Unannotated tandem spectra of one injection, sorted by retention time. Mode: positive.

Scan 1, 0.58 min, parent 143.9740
m/z 84.9284(999), 98.9449(88), 99.9386(55), 103.9799(342), 121.9958(300), 125.9654(101), 127.9902(73), 131.9315(73), 131.9892(62)

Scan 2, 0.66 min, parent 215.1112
m/z 84.9299(141), 123.8699(42), 130.9696(79), 133.0412(58), 134.9341(65), 135.0605(60), 140.9354(39), 143.9750(52), 151.9128(53), 158.0501(47), 172.9330(44), 173.9082(39), 186.9450(34), 190.9685(36), 196.1186(39), 215.1107(999)

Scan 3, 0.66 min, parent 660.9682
m/z 82.9918(731), 186.8989(642), 228.9552(607), 274.8579(357), 331.9422(446), 358.8185(428), 362.9032(339), 387.2366(607), 450.9818(589), 452.8313(999), 455.7480(500), 456.0780(393), 474.8745(339), 477.9711(553), 516.7715(375), 517.2935(500), 521.2639(464), 539.0187(678), 558.6541(589), 569.0425(482), 581.7835(464), 582.0114(428), 587.8042(607), 592.4193(535), 593.7921(410), 602.9985(357), 613.0291(714), 614.7637(428)

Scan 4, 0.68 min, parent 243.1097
m/z 97.0371(69), 98.9455(38), 117.9656(49), 133.9809(76), 134.9650(69), 136.9025(58), 156.9397(59), 157.0553(40), 160.0956(82), 172.0840(54), 177.0188(63), 178.9827(54), 183.0575(58), 184.8116(53), 185.8610(44), 194.9738(56), 195.9401(40), 196.9577(59), 201.0815(40), 202.0843(49), 203.9100(46), 207.1217(66), 215.1095(160), 216.1020(53), 221.9588(109), 234.9441(79), 235.8620(41), 243.1063(999)

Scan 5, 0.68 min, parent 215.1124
m/z 115.0674(29), 116.0522(30), 125.0691(35), 125.9520(36), 131.9012(36), 132.9067(43), 133.0485(46), 140.8983(53), 140.9734(31), 141.0827(28), 148.9932(47), 155.0076(29), 156.0459(30), 168.9360(72), 172.0775(35), 172.9685(36), 173.0877(138), 174.0856(34), 191.9999(46), 195.8887(32), 215.1109(999)

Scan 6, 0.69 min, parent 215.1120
m/z 84.9279(46), 92.9189(29), 114.9465(56), 122.9861(50), 128.9266(39), 128.9568(28), 131.9010(78), 133.0475(36), 133.9020(35), 137.9359(53), 140.9411(46), 151.9137(50), 157.9905(33), 158.0499(42), 169.9653(21), 172.9594(45), 173.0291(41), 173.0857(78), 174.9526(49), 182.0894(56), 185.9869(41), 186.9462(90), 190.9072(29), 190.9582(35), 192.9872(57), 198.8853(21), 215.1123(999)

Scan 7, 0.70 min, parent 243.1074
m/z 90.9485(54), 121.0396(81), 158.9477(60), 161.0479(73), 182.9554(58), 185.0569(66), 185.8634(60), 194.8882(68), 198.9350(81), 199.9783(60), 201.0817(66), 203.0158(66), 203.8920(85), 206.8596(73), 207.9845(62), 213.1018(64), 214.1052(54), 214.9178(75), 215.0322(66), 215.1147(112), 218.9323(100), 220.9184(50), 224.9289(54), 226.0844(48), 230.9047(95), 237.9960(91), 241.1441(87), 243.1059(999)

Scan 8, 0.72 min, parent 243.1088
m/z 87.0125(38), 96.9136(46), 114.9407(41), 134.9151(27), 158.8891(35), 158.9361(40), 161.0505(23), 167.0472(29), 169.0597(25), 173.0853(26), 174.0901(42), 179.0853(37), 186.0439(42), 193.8784(42), 194.9702(27), 198.0805(72), 198.9821(29), 199.0786(38), 206.9071(32), 207.1115(31), 214.1033(33), 215.1109(139), 216.0036(42), 221.0479(33), 225.0064(36), 226.1639(30), 228.1635(33), 243.1075(999)

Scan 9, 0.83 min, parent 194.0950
m/z 110.9648(57), 111.9653(66), 128.9569(80), 135.0211(271), 135.1694(51), 136.0272(53), 146.9492(49), 151.9701(43), 152.9292(47), 154.9222(78), 154.9541(35), 156.9914(70), 158.9484(59), 170.9618(47), 172.9702(68), 176.9884(59), 194.0988(999)

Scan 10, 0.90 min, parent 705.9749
m/z 84.8800(52), 86.0644(48), 213.8900(43), 282.9741(71), 441.9160(62), 464.7023(45), 514.8051(54), 518.0029(48), 540.0071(97), 540.9030(67), 579.8711(55), 582.0129(67), 586.8679(69), 596.7728(61), 602.0147(83), 603.0339(95), 613.1171(50), 634.8516(47), 639.8040(52), 643.9419(54), 644.0168(999), 645.0242(178), 646.0322(92), 705.9714(173)

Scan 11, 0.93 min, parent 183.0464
m/z 84.9270(41), 90.9501(53), 95.0553(49), 96.9432(76), 97.9389(484), 112.9281(44), 113.9387(74), 115.9533(75), 119.0224(46), 124.0012(49), 124.9953(45), 126.9414(41), 140.9362(46), 140.9791(49), 141.9346(999), 159.9474(529), 160.9473(59), 164.9926(41), 183.0457(51)

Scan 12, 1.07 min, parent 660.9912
m/z 226.7798(649), 256.8710(450), 272.7999(549), 293.1558(416), 303.7532(333), 366.8325(366), 395.9873(549), 462.7934(400), 479.0280(433), 480.8226(533), 496.0599(666), 504.8684(566), 516.3177(799), 535.7482(316), 548.8928(766), 558.3807(533), 571.3093(816), 580.4649(599), 623.6721(533), 641.1738(333), 649.7606(583), 651.0211(616), 658.3160(400), 660.9939(999)

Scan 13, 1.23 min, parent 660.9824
m/z 82.9895(773), 276.9892(661), 295.7703(548), 305.8910(548), 330.3181(322), 339.9584(532), 385.8562(919), 394.7677(483), 442.3661(580), 443.2531(564), 497.6870(597), 502.2943(822), 505.7258(419), 508.8286(435), 521.0965(564), 525.2140(451), 529.2690(597), 557.2678(467), 566.7637(338), 585.7686(500), 602.0132(419), 611.1400(516), 611.7520(483), 613.8702(467), 618.7169(773), 623.6825(403), 640.7426(403), 660.9857(999)

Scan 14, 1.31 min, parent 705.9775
m/z 86.0662(45), 139.0146(65), 149.0814(68), 302.8073(54), 499.7093(101), 514.8809(40), 540.7955(43), 574.2166(59), 578.8315(43), 582.0113(56), 587.5078(64), 593.9107(55), 644.0082(999), 645.0133(314), 664.8196(49), 705.9835(187)

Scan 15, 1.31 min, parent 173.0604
m/z 80.9167(50), 84.9272(57), 87.9844(108), 96.9713(68), 103.9795(42), 116.0193(48), 131.9050(202), 131.9789(999), 132.9899(64), 148.9497(48), 149.9164(69), 149.9915(615), 155.9483(51), 158.9253(42), 167.9281(46), 173.0594(223)

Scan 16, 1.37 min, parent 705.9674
m/z 82.9143(46), 83.0297(51), 84.8802(47), 130.9748(47), 256.8875(47), 311.8587(46), 334.8172(66), 389.8996(40), 398.4859(69), 447.3289(57), 498.7705(47), 551.8032(50), 568.4473(49), 568.9727(44), 574.7099(44), 602.0200(130), 634.8760(64), 642.0854(49), 644.0141(999), 644.4530(47), 645.0102(216), 646.0197(50), 687.1135(43)

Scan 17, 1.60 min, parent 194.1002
m/z 130.9784(72), 135.0203(239), 136.9102(45), 142.9533(154), 146.9517(77), 147.0907(111), 148.9078(95), 153.0730(146), 154.9146(42), 158.9536(85), 166.0361(130), 166.9798(140), 169.0259(95), 172.9308(56), 176.9137(103), 184.0034(56), 194.1019(999)

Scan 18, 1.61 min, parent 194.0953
m/z 82.9126(192), 107.0221(319), 107.9314(99), 111.9180(186), 118.8927(157), 128.9406(279), 135.0226(999), 136.0209(180), 136.9060(139), 139.0520(174), 148.9154(139), 152.9023(180), 152.9239(168), 160.0595(308), 164.9634(197), 170.9423(209), 174.9593(232), 182.9321(192), 188.9602(227)

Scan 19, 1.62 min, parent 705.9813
m/z 84.8792(76), 86.0653(57), 204.9498(44), 255.9272(53), 277.9534(46), 374.2267(68), 391.2163(62), 402.3425(43), 430.8315(44), 450.9712(50), 520.8085(44), 521.0087(48), 529.7452(62), 557.8466(43), 561.6607(48), 569.7515(98), 579.7362(73), 583.3145(57), 593.7243(52), 595.7392(44), 602.0383(60), 610.7488(75), 644.0110(999), 645.0126(244), 646.0511(48), 685.9718(41), 701.2181(64), 705.9841(183)

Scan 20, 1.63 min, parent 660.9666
m/z 90.9475(522), 115.0088(794), 252.9158(931), 287.9358(431), 288.8709(431), 347.7684(953), 368.3365(817), 470.8237(545), 511.7545(749), 520.9588(590), 525.5097(885), 538.8282(726), 568.9056(590), 570.7485(613), 582.7047(794), 587.9940(658), 593.7985(409), 594.7027(704), 596.4738(522), 602.0026(500), 609.3027(999), 613.9986(772), 614.7307(545), 616.2027(749), 617.1591(500), 622.0411(840), 624.9429(522), 645.3505(590)

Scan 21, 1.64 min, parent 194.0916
m/z 99.9578(623), 107.0587(330), 109.9344(173), 125.9628(270), 128.9580(158), 129.9240(368), 133.0595(330), 135.0181(999), 148.9900(293), 156.9328(240), 166.9574(353), 167.8932(263), 180.1433(165)

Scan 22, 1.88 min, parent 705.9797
m/z 82.9915(51), 83.0330(44), 84.8821(48), 163.9507(70), 288.9813(44), 344.8535(48), 506.8963(42), 520.8325(44), 548.7777(41), 558.0261(41), 589.2101(47), 593.7840(47), 602.0197(96), 631.7712(41), 643.9467(42), 644.0081(999), 644.0973(80), 645.0106(150), 655.1859(48), 685.9973(45), 705.9791(198)

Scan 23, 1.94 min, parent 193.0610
m/z 107.0209(177), 130.9791(270), 135.0181(999), 135.9608(112), 136.9208(217), 137.0341(210), 147.9674(296), 151.0126(223), 151.9085(191), 152.9311(513), 160.9363(322), 164.9654(197), 170.9525(217), 173.9066(223), 174.9220(138), 176.9146(177), 193.0637(828)

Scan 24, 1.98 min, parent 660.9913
m/z 82.9914(735), 167.9806(659), 196.0565(584), 231.0628(735), 328.8027(490), 352.8473(490), 394.0248(659), 395.0003(641), 422.8266(754), 447.8078(641), 461.4430(565), 473.7926(622), 474.8423(584), 510.7804(547), 511.6915(509), 515.9287(415), 526.4657(773), 526.7998(528), 538.0505(999), 540.9804(509), 562.7718(452), 570.0983(716), 587.7816(528), 616.7535(415), 641.0030(565), 641.5239(490), 659.3182(528), 660.9865(679)

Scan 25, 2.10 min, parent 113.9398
m/z 75.0123(381), 85.0315(371), 90.9165(999), 100.9112(371)

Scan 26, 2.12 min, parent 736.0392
m/z 82.9146(92), 115.0087(282), 293.0905(75), 364.7531(88), 404.9644(75), 409.1313(72), 466.7706(88), 500.8756(95), 501.9810(92), 516.8823(105), 535.7742(85), 565.2920(95), 569.9350(98), 571.7816(92), 582.7752(79), 588.7728(128), 590.8167(121), 602.0280(108), 622.0138(164), 622.0486(102), 632.9468(79), 634.2531(131), 641.1390(124), 644.0065(999), 645.0082(370), 645.9909(88), 675.9293(92), 713.9900(72)

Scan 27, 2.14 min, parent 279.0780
m/z 80.9175(37), 92.0202(41), 108.0114(38), 123.0153(33), 123.0539(36), 124.0603(223), 137.1002(43), 138.9810(37), 155.9865(225), 168.9519(35), 171.0137(36), 186.0121(179), 187.9777(41), 194.9213(35), 195.8914(33), 204.0271(215), 206.9084(27), 210.9762(43), 212.9325(48), 216.0383(32), 219.0541(32), 224.8759(29), 230.9194(29), 233.0284(28), 235.0930(59), 242.8851(50), 260.8810(43), 279.0773(999)

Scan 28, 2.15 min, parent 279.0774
m/z 92.0186(29), 95.0322(13), 107.0321(14), 108.0164(102), 124.0607(241), 125.0619(17), 155.9881(210), 156.9966(13), 186.0130(192), 187.0167(33), 200.9433(11), 204.0256(206), 213.0960(44), 279.0781(999)

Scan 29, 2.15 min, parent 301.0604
m/z 113.9363(32), 146.0478(34), 161.0383(34), 193.0342(40), 205.0020(47), 213.9032(42), 220.8775(43), 226.0094(68), 230.9484(45), 230.9901(37), 232.9999(44), 238.8628(31), 244.0395(47), 244.9423(38), 247.0388(59), 249.9203(48), 252.9183(41), 253.1589(34), 254.9226(37), 255.0345(18), 259.9859(49), 261.0117(58), 264.9228(31), 268.9500(21), 278.8778(27), 279.9106(58), 299.0812(27), 301.0618(999)

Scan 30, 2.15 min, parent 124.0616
m/z 84.9290(107), 105.9744(154), 109.9149(115), 115.9190(115), 124.0616(999)

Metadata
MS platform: maXis
Run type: blank
Title: 20200205 FecalKit LCMS Evaluation
Keywords: fecal, swabs
